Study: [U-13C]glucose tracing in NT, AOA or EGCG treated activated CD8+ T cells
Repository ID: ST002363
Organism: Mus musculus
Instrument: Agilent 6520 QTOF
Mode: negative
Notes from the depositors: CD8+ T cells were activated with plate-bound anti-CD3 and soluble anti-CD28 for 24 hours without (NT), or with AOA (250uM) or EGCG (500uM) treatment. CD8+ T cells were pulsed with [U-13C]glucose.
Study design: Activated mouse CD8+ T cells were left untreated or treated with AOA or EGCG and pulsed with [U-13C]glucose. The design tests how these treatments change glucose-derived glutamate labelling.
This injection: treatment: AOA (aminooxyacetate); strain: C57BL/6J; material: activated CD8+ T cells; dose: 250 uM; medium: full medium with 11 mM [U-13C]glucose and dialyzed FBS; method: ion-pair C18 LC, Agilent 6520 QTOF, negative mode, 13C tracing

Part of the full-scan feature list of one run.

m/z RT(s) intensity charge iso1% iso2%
295.016 211 2.4e3 - - -
231.000 211 2.1e3 - - -
278.998 211 1.9e3 - - -
225.003 211 1.8e3 - - -
153.001 211 1.5e3 - - -
545.018 211 1.5e3 - - -
485.011 211 1.5e3 1 30 -
292.998 211 1.5e3 - - -
555.018 211 1.3e3 - - -
331.011 211 2.4e3 - - -
383.012 211 2.2e3 - - -
321.005 211 1.8e3 - - -
252.999 211 2.1e3 - - -
353.006 211 2.0e3 - - -
453.011 211 1.8e3 - - -
531.007 211 1.8e3 1 27 -
159.035 211 2.2e3 - - -
217.016 211 2.1e3 - - -
447.018 211 1.9e3 - - -
347.006 211 1.6e3 - - -
220.999 211 1.6e3 - - -
507.016 211 1.5e3 - - -
131.036 211 1.3e3 - - -
165.008 211 1.3e3 - - -
569.021 211 1.2e3 - - -
267.008 212 3.1e3 - - -
463.015 212 2.1e3 - - -
403.008 212 1.9e3 - - -
527.024 212 1.4e3 1 32 101
557.017 212 1.2e3 - - -
559.019 212 1.2e3 - - -
114.995 212 2.2e3 - - -
255.005 212 1.7e3 - - -
517.016 212 1.3e3 - - -
525.020 212 1.3e3 - - -
413.017 212 2.2e3 - - -
329.003 212 2.1e3 - - -
375.008 212 2.1e3 - - -
275.003 212 1.6e3 - - -
271.004 212 1.5e3 - - -
465.019 212 1.4e3 - - -
497.019 212 1.4e3 1 31 -
201.004 212 1.2e3 - - -
195.810 212 1.2e3 - - -
349.008 212 2.6e3 - - -
379.007 212 2.3e3 - - -
303.003 212 2.2e3 - - -
159.002 212 1.7e3 - - -
489.012 212 1.5e3 - - -
247.060 212 1.2e3 - - -
317.007 213 2.9e3 - - -
381.010 213 2.6e3 - - -
170.994 213 2.4e3 - - -
387.013 213 2.3e3 - - -
455.011 213 2.2e3 - - -
475.013 213 1.7e3 - - -
203.023 213 1.6e3 - - -
515.020 213 1.4e3 - - -
162.995 213 3.3e3 - - -
431.011 213 2.5e3 1 18 -
251.001 213 2.1e3 - - -
429.013 213 1.9e3 - - -
491.015 213 1.7e3 - - -
443.011 213 1.7e3 - - -
187.044 213 1.4e3 - - -
553.020 213 1.2e3 - - -
144.040 213 1.1e3 - - -
309.002 213 3.1e3 - - -
219.105 213 2.6e3 - - -
332.096 213 2.3e3 - - -
246.999 213 1.8e3 - - -
283.010 213 1.7e3 - - -
257.004 213 1.8e3 - - -
459.013 213 1.7e3 - - -
339.007 214 2.1e3 - - -
487.015 214 1.8e3 - - -
479.015 214 1.7e3 - - -
461.017 214 1.5e3 - - -
278.997 214 1.5e3 - - -
537.019 214 1.5e3 - - -
281.098 214 3.4e3 1 17 -
345.013 214 1.8e3 - - -
549.018 214 1.3e3 - - -
235.002 214 2.8e3 - - -
193.000 214 1.6e3 - - -
581.000 214 1.3e3 - - -
172.042 214 3.0e3 - - -
363.014 214 2.5e3 - - -
463.018 214 1.9e3 - - -
425.011 214 1.9e3 1 25 -
381.013 215 2.4e3 - - -
180.997 215 2.0e3 - - -
315.006 215 1.9e3 - - -
407.009 215 1.7e3 - - -
242.999 215 1.5e3 - - -
491.018 215 1.4e3 - - -
561.023 215 1.2e3 - - -
229.004 215 1.8e3 - - -
255.006 215 1.6e3 - - -
501.018 215 1.6e3 - - -
